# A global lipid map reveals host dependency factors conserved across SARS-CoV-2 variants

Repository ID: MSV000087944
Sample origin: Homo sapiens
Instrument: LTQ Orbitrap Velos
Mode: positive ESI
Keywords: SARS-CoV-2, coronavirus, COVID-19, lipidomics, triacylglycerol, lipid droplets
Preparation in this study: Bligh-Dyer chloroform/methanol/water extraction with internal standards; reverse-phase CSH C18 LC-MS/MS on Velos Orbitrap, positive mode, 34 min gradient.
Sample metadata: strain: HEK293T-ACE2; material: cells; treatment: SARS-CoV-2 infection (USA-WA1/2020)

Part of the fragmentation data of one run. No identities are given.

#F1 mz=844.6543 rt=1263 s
data <- data.frame(moz = c(184.1096, 217.1745, 255.2873, 275.1457, 281.1896, 309.2654, 499.4589, 504.4412, 506.2875, 507.0589, 577.5302, 578.5978, 587.2686, 601.0302, 659.6755, 665.0663, 703.6282, 784.5768, 785.6606, 786.7321, 793.1331, 812.8694),
  int = c(49, 9, 5, 11, 13, 17, 11, 10, 9, 7, 7, 7, 12, 6, 100, 6, 43, 58, 16, 7, 8, 5))

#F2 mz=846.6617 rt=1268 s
data <- data.frame(moz = c(184.0723, 272.1694, 281.3129, 283.2301, 285.2556, 504.4407, 578.4336, 648.4594, 659.8870, 660.5436, 661.7302, 662.4752, 663.5153, 675.0211, 705.6889, 786.6176, 787.5812, 788.6895, 808.6179, 816.6422, 828.6273, 835.7081),
  int = c(37, 9, 10, 13, 5, 7, 6, 5, 11, 5, 100, 5, 9, 10, 16, 9, 64, 11, 32, 8, 7, 7))

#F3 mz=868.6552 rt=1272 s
data <- data.frame(moz = c(255.0871, 287.0916, 303.2279, 309.2681, 311.3142, 387.8253, 464.2003, 478.4684, 504.4463, 516.2214, 561.3531, 586.3387, 587.8644, 626.6976, 653.5201, 683.6691, 706.9142, 776.9479, 808.5775, 809.5464, 810.7426, 850.9661),
  int = c(11, 12, 22, 30, 52, 8, 12, 28, 47, 8, 24, 37, 9, 10, 10, 100, 11, 8, 52, 50, 49, 14))

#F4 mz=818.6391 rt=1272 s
data <- data.frame(moz = c(184.0740, 504.3440, 505.3463, 506.3591, 526.3304, 633.5836, 677.5517),
  int = c(100, 10, 4, 5, 4, 23, 11))

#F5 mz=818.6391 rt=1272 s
data <- data.frame(moz = c(183.9831, 633.5872, 676.1443, 677.5115, 760.6667),
  int = c(6, 100, 6, 28, 13))

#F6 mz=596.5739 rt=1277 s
data <- data.frame(moz = c(194.0803, 225.2070, 231.1342, 300.1921, 301.2950, 340.2959, 364.3242, 376.4276, 377.2908, 382.4429, 413.3187, 447.5348, 449.4540, 466.3394, 475.5437, 520.4534, 538.5811, 539.2524, 540.6711, 578.6301, 579.5671, 596.5652),
  int = c(9, 5, 7, 3, 5, 9, 5, 45, 11, 6, 5, 3, 3, 6, 8, 23, 20, 3, 4, 28, 15, 100))

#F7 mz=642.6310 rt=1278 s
data <- data.frame(moz = c(308.3145, 334.3989, 335.4054, 336.4173),
  int = c(5, 5, 100, 17))

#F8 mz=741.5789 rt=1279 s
data <- data.frame(moz = c(120.9663, 122.0373, 153.0354, 159.9197, 159.9333, 164.0089, 276.1021, 437.8021, 448.9563, 497.6923, 570.5468, 577.5245, 578.5237, 600.5046, 631.2900, 641.5048, 656.2000, 698.4800, 717.4394, 723.7297),
  int = c(54, 6, 6, 6, 7, 100, 7, 6, 6, 7, 15, 9, 94, 88, 7, 5, 7, 21, 6, 6))

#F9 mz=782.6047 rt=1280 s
data <- data.frame(moz = c(184.0276, 213.0514, 570.5726, 599.5249, 641.5869, 723.4927),
  int = c(40, 4, 6, 19, 13, 100))

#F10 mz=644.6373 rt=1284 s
data <- data.frame(moz = c(308.5178, 309.4912, 335.5362, 336.4898),
  int = c(5, 5, 87, 100))

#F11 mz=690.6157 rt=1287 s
data <- data.frame(moz = c(308.3234, 394.3947, 408.4029, 409.3831, 426.4275, 658.5843, 672.6836, 673.2926),
  int = c(23, 18, 7, 7, 29, 7, 100, 5))

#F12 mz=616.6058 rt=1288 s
data <- data.frame(moz = c(307.4041, 308.5932, 309.3680),
  int = c(44, 100, 7))
